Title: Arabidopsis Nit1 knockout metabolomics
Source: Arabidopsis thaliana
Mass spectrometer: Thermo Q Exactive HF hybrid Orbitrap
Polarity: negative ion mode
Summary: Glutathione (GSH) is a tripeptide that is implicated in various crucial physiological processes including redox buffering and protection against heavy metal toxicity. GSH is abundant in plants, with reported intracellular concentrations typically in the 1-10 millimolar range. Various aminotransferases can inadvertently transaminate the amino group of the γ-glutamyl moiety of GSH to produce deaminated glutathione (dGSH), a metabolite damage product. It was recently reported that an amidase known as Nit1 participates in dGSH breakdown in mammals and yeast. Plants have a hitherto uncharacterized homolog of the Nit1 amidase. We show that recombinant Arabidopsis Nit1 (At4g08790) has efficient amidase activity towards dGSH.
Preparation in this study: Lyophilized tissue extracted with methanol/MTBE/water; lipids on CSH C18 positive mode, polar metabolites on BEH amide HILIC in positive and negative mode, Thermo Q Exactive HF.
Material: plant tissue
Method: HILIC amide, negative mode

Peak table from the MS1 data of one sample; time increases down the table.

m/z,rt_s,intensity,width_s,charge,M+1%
85.028,283,3.7e6,4,-,-
128.034,283,3.2e6,2,-,-
115.069,283,1.4e6,4,-,-
414.104,284,1.3e6,5,1,20
330.083,284,6.0e5,6,-,-
396.094,284,4.1e5,5,-,-
521.204,284,3.7e5,5,1,33
430.121,284,3.7e5,5,-,-
347.099,284,2.7e5,4,-,-
369.119,284,2.7e5,3,-,-
237.040,284,2.4e6,3,1,11
305.088,284,4.0e5,5,-,-
381.083,284,2.8e5,6,-,-
399.094,285,4.9e5,4,-,-
279.039,285,2.6e5,5,-,-
83.013,285,1.6e6,4,-,-
222.077,286,1.8e6,6,1,15
165.076,286,2.7e5,4,-,-
243.062,286,2.8e6,5,1,12
194.996,286,1.5e6,2,1,4
122.975,286,1.4e6,4,-,-
289.068,286,1.3e6,4,1,13
96.959,286,1.1e6,2,-,-
353.859,286,1.1e6,5,-,-
351.862,286,1.1e6,5,-,-
315.885,286,9.4e5,5,-,-
195.810,286,8.3e5,5,-,-
100.932,286,7.7e5,4,-,-
160.841,286,6.9e5,6,-,-
317.882,286,6.5e5,5,-,-
119.027,286,6.2e5,5,-,-
199.804,286,4.8e5,5,-,-
345.119,286,4.4e5,6,1,25
163.024,286,4.3e5,24,-,-
197.056,286,3.9e5,6,-,-
306.058,286,3.2e5,6,-,-
119.030,286,3.1e5,5,-,-
283.086,286,3.1e5,2,-,-
556.066,287,5.8e5,4,-,-
291.084,287,3.4e5,5,-,-
480.102,287,3.2e5,5,-,-
245.078,287,2.8e5,4,-,-
214.880,287,9.6e5,6,-,-
312.095,287,5.3e5,5,-,-
187.860,288,1.2e6,6,-,-
189.857,288,7.1e5,6,-,-
197.807,289,1.0e6,5,-,-
355.855,289,3.2e5,5,-,-
216.877,289,2.6e5,5,-,-
149.045,289,2.6e5,6,-,-
162.838,289,6.2e5,6,-,-
327.130,289,4.7e5,5,1,16
179.055,289,4.6e5,7,-,-
241.899,289,3.5e5,5,-,-
379.125,289,3.5e5,5,-,-
545.131,289,2.9e5,4,1,31
560.071,289,2.7e5,8,-,-
71.013,290,2.6e6,5,-,-
100.932,290,6.0e5,3,-,-
331.104,290,2.7e5,7,-,-
399.093,290,2.6e5,2,-,-
132.867,292,9.8e5,2,-,-
444.137,292,3.8e5,3,-,-
385.151,292,2.3e6,4,1,20
429.068,292,7.8e5,3,1,20
103.002,292,2.8e6,7,1,4
254.067,292,3.6e5,4,-,-
208.985,293,1.8e6,2,-,-
339.093,293,1.5e6,3,1,12
210.982,293,6.6e5,2,-,-
179.038,293,5.2e5,3,-,-
72.992,293,4.6e5,6,-,-
325.078,293,4.0e5,3,-,-
228.084,293,3.9e5,4,-,-
335.135,293,3.7e5,4,1,17
433.208,293,2.8e5,12,1,27
147.065,293,3.3e6,5,1,9
311.135,293,2.0e6,5,1,13
304.068,293,1.3e6,4,1,11
321.083,293,1.2e6,3,-,-
115.002,293,1.2e6,5,1,7
133.050,293,1.0e6,8,-,-
89.023,293,6.1e5,16,-,-
349.030,293,6.0e5,3,1,7
174.016,293,5.7e5,3,-,-
287.005,293,4.3e5,3,-,-
173.001,293,4.3e5,4,-,-
173.017,293,3.8e5,4,-,-
275.041,293,3.6e5,3,-,-
105.018,293,3.5e5,7,-,-
173.000,293,3.2e5,4,-,-
173.049,293,3.2e5,4,-,-
172.966,293,3.1e5,3,-,-
159.029,293,2.9e5,13,-,-
307.067,293,2.9e5,3,-,-
170.993,295,3.2e5,7,-,-
91.002,295,2.0e6,10,-,-
139.050,296,4.2e5,2,-,-
71.013,296,2.2e6,11,-,-
115.003,296,9.8e5,4,-,-
352.104,296,8.7e5,8,-,-
211.093,296,5.4e5,8,-,-
161.081,296,4.4e5,7,1,9
469.081,296,4.0e5,3,1,21
184.074,296,3.9e5,7,-,-
263.041,296,3.6e5,7,-,-
154.998,296,3.4e5,9,-,-
113.023,296,2.6e5,9,-,-
577.157,297,4.0e6,4,1,35
89.023,297,1.4e6,4,-,-
117.018,297,1.0e6,3,1,5
165.076,297,7.3e5,5,1,4
449.203,297,3.9e5,9,-,-
623.163,297,3.5e5,3,-,-
726.263,297,2.6e5,4,1,37
189.003,298,9.0e5,4,1,6
161.008,298,4.7e5,14,-,-
291.072,299,2.5e6,6,1,12
335.986,299,1.8e6,6,1,10
416.106,299,1.1e6,3,1,15
173.045,299,1.1e6,6,1,8
224.023,299,4.1e5,13,-,-
213.040,299,3.8e5,6,1,7
355.000,299,3.4e5,7,1,11
430.121,299,2.7e5,2,-,-
309.119,300,2.6e5,6,1,23
186.040,301,6.8e5,6,-,-
611.199,301,4.6e5,4,1,23
353.996,301,2.9e6,6,-,-
625.215,301,1.0e6,3,1,28
119.027,301,3.8e5,2,-,-
337.104,301,2.8e5,8,1,25
383.110,301,2.6e5,8,-,-
365.036,302,2.6e6,4,1,12
339.093,302,1.3e6,4,1,13
383.047,302,6.2e5,4,1,14
91.002,302,2.0e6,4,-,-
103.002,302,1.2e6,2,-,-
355.104,302,3.5e5,4,1,9
325.078,302,3.3e5,4,-,-
551.178,303,2.5e6,4,1,29
208.985,303,1.0e6,3,1,8
100.003,303,6.2e5,3,-,-
72.992,303,4.8e5,9,-,-
292.031,303,4.1e5,8,-,-
184.061,303,3.7e5,5,-,-
614.173,303,3.4e5,4,-,-
276.036,303,2.6e5,5,-,-
181.014,303,3.7e6,5,1,10
75.007,303,8.1e5,2,1,3
132.867,303,6.0e5,2,-,-
367.063,304,3.5e5,4,1,9
100.003,304,5.4e5,8,-,-
103.002,305,2.7e6,6,1,4
242.015,305,5.5e5,12,1,4
224.005,305,4.8e5,15,-,-
146.965,305,3.6e5,3,-,-
581.189,305,3.2e5,5,1,25
416.160,305,3.1e5,5,1,18
205.994,305,2.7e5,9,-,-
399.170,305,2.1e6,5,1,16
277.020,305,1.7e6,4,1,10
75.007,305,1.5e6,3,1,2
381.115,305,8.5e5,5,1,15
422.131,305,3.2e5,3,1,21
136.862,305,3.0e5,10,-,-
71.013,306,1.2e6,3,-,-
100.932,306,4.5e5,2,-,-
577.157,307,3.6e6,4,1,30
640.153,307,1.3e6,4,1,30
156.066,307,1.1e6,5,1,8
132.867,307,1.1e6,5,-,-
354.096,307,3.2e5,4,-,-
623.163,307,2.9e5,4,1,33
318.120,307,8.5e5,5,-,-
134.864,307,7.7e5,10,-,-
114.055,307,3.2e5,5,-,-
416.106,308,2.8e6,3,1,16
261.025,308,1.0e6,5,1,11
406.136,308,2.9e5,4,1,21
297.119,308,3.0e6,4,1,13
319.031,308,4.8e5,5,-,-
128.034,309,3.8e6,2,-,-
71.013,309,1.2e6,4,-,-
165.076,309,2.8e5,9,-,-
115.523,309,3.0e5,3,-,-
542.051,310,4.8e5,3,-,-
100.932,310,6.1e5,4,-,-
128.034,310,3.6e6,3,-,-
96.959,310,2.4e6,3,-,-
214.880,310,2.3e6,15,-,-
197.807,310,2.0e6,8,-,-
195.810,310,1.6e6,14,-,-
241.899,310,1.0e6,15,-,-
351.862,310,8.6e5,14,1,8
216.877,310,6.8e5,15,-,-
281.070,310,3.2e5,5,-,-
355.856,310,2.8e5,14,-,-
239.077,311,1.5e6,5,1,9
421.165,311,6.6e5,3,1,25
476.876,311,2.9e5,4,-,-
91.002,312,1.9e6,7,-,-
301.020,312,2.0e6,4,1,13
487.125,313,8.3e5,4,1,29
101.023,313,5.1e5,8,-,-
168.886,313,2.9e5,16,-,-
129.018,313,3.2e6,5,-,-
71.013,313,8.9e5,8,-,-
103.002,313,5.8e5,7,-,-
311.135,313,4.6e5,6,1,15
189.003,313,4.3e5,6,-,-
457.208,313,3.7e5,3,1,26
237.008,313,3.2e5,23,-,-
209.066,313,3.0e5,5,-,-
311.099,313,2.7e5,4,-,-
72.992,313,2.6e5,11,-,-
322.093,314,7.4e5,5,1,20
335.099,314,4.0e5,4,1,9
297.119,315,4.0e6,5,1,11
187.860,315,3.0e6,15,1,2
162.838,315,1.3e6,9,-,-
317.882,315,8.6e5,11,1,8
129.018,316,2.2e6,3,-,-
315.885,316,1.3e6,10,-,-
395.192,316,8.4e5,5,1,17
236.005,316,3.7e6,24,-,-
557.022,316,2.9e6,3,1,20
299.985,316,1.9e6,3,1,9
119.266,316,1.4e6,3,-,-
160.841,316,1.3e6,11,-,-
119.269,316,7.5e5,3,-,-
315.012,316,5.2e5,3,-,-
241.002,316,4.7e5,3,-,-
320.959,316,4.5e5,3,-,-
164.835,316,4.5e5,11,-,-
95.951,316,3.9e5,3,-,-
194.927,316,3.4e5,3,-,-
169.040,316,3.3e5,3,-,-
446.046,316,3.2e5,3,-,-
63.503,316,3.1e5,22,-,-
119.517,316,2.8e5,3,-,-
100.932,317,8.1e5,9,-,-
141.867,317,3.5e5,15,-,-
475.146,317,3.1e5,3,-,-
199.804,318,1.0e6,5,-,-
353.859,318,8.1e5,14,1,9
191.854,318,2.9e5,15,-,-
347.026,318,7.8e5,8,-,-
302.088,318,6.3e5,3,1,17
101.023,318,5.4e5,4,-,-
365.036,318,2.8e5,7,-,-
99.008,319,3.1e6,12,-,-
129.018,319,2.9e6,8,-,-
327.109,320,8.9e5,4,1,15
554.347,320,1.1e6,3,1,33
71.013,320,7.1e5,3,-,-
89.023,320,3.7e5,8,-,-
574.037,320,3.0e5,2,-,-
96.959,321,1.1e6,2,-,-
103.002,321,3.5e5,3,-,-
447.188,321,3.3e5,3,1,22
481.121,322,1.3e6,3,1,24
119.034,322,4.3e5,4,-,-
311.135,322,2.6e5,4,1,16
132.867,322,8.5e5,4,-,-
133.013,322,7.4e5,2,-,-
325.068,322,3.4e5,3,1,13
146.965,322,3.2e5,2,-,-
103.002,323,3.1e5,4,-,-
128.034,324,3.6e6,3,-,-
325.114,324,1.0e6,4,1,13
119.034,324,5.2e5,6,1,3
89.023,324,4.1e5,4,-,-
194.049,324,2.6e5,3,-,-
492.104,324,7.9e5,2,1,16
91.002,325,1.7e6,3,-,-
207.029,325,1.9e6,6,1,12
339.190,326,4.5e5,3,-,-
441.144,326,2.6e5,3,-,-
91.002,326,2.1e6,6,-,-
115.002,326,1.2e6,3,-,-
212.075,326,3.1e6,108,-,-
149.023,327,1.1e6,5,-,-
164.047,327,7.6e5,5,1,10
84.768,327,1.6e6,5,-,-
120.019,327,3.4e5,2,-,-
419.029,327,3.1e5,3,-,-
85.019,327,2.8e5,5,-,-
96.959,328,3.8e6,2,-,-
115.002,328,1.6e6,3,1,7
179.071,328,1.0e6,6,-,-
84.769,328,9.2e5,5,-,-
437.040,328,8.2e5,4,1,16
71.012,328,8.0e5,20,-,-
120.016,328,5.9e5,2,-,-
531.100,328,4.6e5,10,1,27
89.023,328,4.2e5,12,-,-
560.021,328,3.9e5,2,-,-
122.975,328,2.9e5,6,-,-
307.084,328,9.7e5,3,1,12
438.998,328,7.7e5,5,1,29
385.154,328,6.4e5,3,1,17
481.120,328,5.4e5,2,-,-
270.044,328,3.5e5,2,-,-
679.153,328,3.1e5,5,1,34
306.088,328,2.5e5,4,-,-
111.008,329,7.9e5,2,-,-
151.025,330,1.7e6,3,1,6
319.094,330,6.8e5,4,1,19
499.915,330,2.7e5,4,-,-
114.030,330,6.2e5,1,-,-
96.959,331,3.0e6,3,-,-
514.019,331,1.3e6,3,1,18
108.515,331,9.2e5,3,-,-
108.518,331,4.6e5,4,-,-
438.053,331,3.2e5,3,-,-
96.959,331,1.6e6,2,-,-
114.030,332,3.7e6,3,1,4
97.003,332,2.8e6,3,1,3
99.008,332,1.7e6,6,-,-
100.932,332,8.2e5,15,-,-
132.867,332,5.5e5,4,-,-
140.009,332,5.2e5,3,-,-
282.062,332,3.9e5,2,-,-
645.258,332,3.7e5,3,1,44
250.072,332,8.6e5,4,1,15
158.033,332,7.9e5,3,-,-
116.927,332,5.3e5,3,-,-
315.081,332,3.7e5,3,-,-
353.037,332,3.3e5,3,-,-
355.125,332,2.7e5,4,-,-
220.032,333,6.0e5,3,-,-
287.077,333,4.7e5,4,1,14
213.078,333,3.9e5,73,-,-
193.013,333,3.7e5,3,-,-
114.030,334,2.5e6,2,-,-
146.965,334,3.0e5,2,-,-
319.067,334,2.7e6,4,1,14
405.177,334,5.4e5,3,1,23
339.186,334,2.7e5,3,1,10
128.034,335,4.0e6,14,-,-
132.867,335,7.5e5,2,-,-
115.002,335,7.3e5,3,-,-
338.089,335,6.8e5,4,-,-
315.109,335,3.4e5,5,-,-
440.024,335,3.4e5,4,1,19
100.003,335,3.1e5,12,-,-
365.124,335,3.0e5,4,1,28
129.018,335,2.4e6,6,1,7
133.050,335,3.8e5,8,-,-
338.147,336,3.1e5,4,-,-
293.088,336,2.6e5,5,-,-
356.084,337,1.7e6,4,1,14
435.057,337,4.2e5,2,-,-
329.065,337,3.3e5,5,-,-
401.143,337,2.8e5,4,-,-
129.018,337,2.1e6,4,-,-
275.152,337,1.8e6,5,1,15
192.033,337,7.3e5,7,1,12
326.109,337,6.6e5,3,1,12
115.002,337,5.1e5,5,1,6
299.090,337,4.7e5,4,-,-
347.026,337,4.6e5,9,1,16
136.862,337,2.6e5,8,-,-
99.008,338,2.0e6,6,-,-
561.158,338,1.9e6,5,1,24
489.152,338,1.2e6,2,1,28
111.008,338,1.1e6,13,1,7
132.867,338,9.8e5,5,-,-
351.166,338,6.6e5,2,1,17
134.864,338,6.3e5,8,-,-
534.139,338,5.5e5,5,-,-
101.023,338,5.4e5,20,-,-
146.965,338,5.0e5,7,-,-
133.050,338,4.9e5,3,-,-
175.024,338,4.8e5,11,1,5
405.177,338,4.6e5,2,1,25
85.028,338,4.5e5,19,-,-
209.066,338,4.3e5,5,1,11
535.145,338,3.8e5,4,-,-
387.166,338,3.3e5,7,-,-
838.243,338,2.7e5,5,1,53
241.899,339,3.0e5,7,-,-
544.168,340,3.8e6,5,1,27
464.278,340,1.3e6,4,-,-
565.193,340,3.0e5,3,1,29
508.099,340,1.3e6,3,1,18
498.162,340,5.8e5,4,1,28
236.005,341,2.9e6,13,-,-
242.015,341,4.8e5,12,-,-
510.075,341,4.5e5,3,1,18
341.124,341,2.8e6,3,1,16
401.109,341,3.1e5,2,-,-
465.282,341,2.9e5,3,-,-
595.204,341,2.8e5,2,1,23
457.208,342,9.8e5,2,1,24
306.962,342,8.7e5,3,-,-
413.084,342,6.7e5,2,1,15
407.110,342,6.6e5,2,1,17
411.203,342,6.3e5,2,1,26
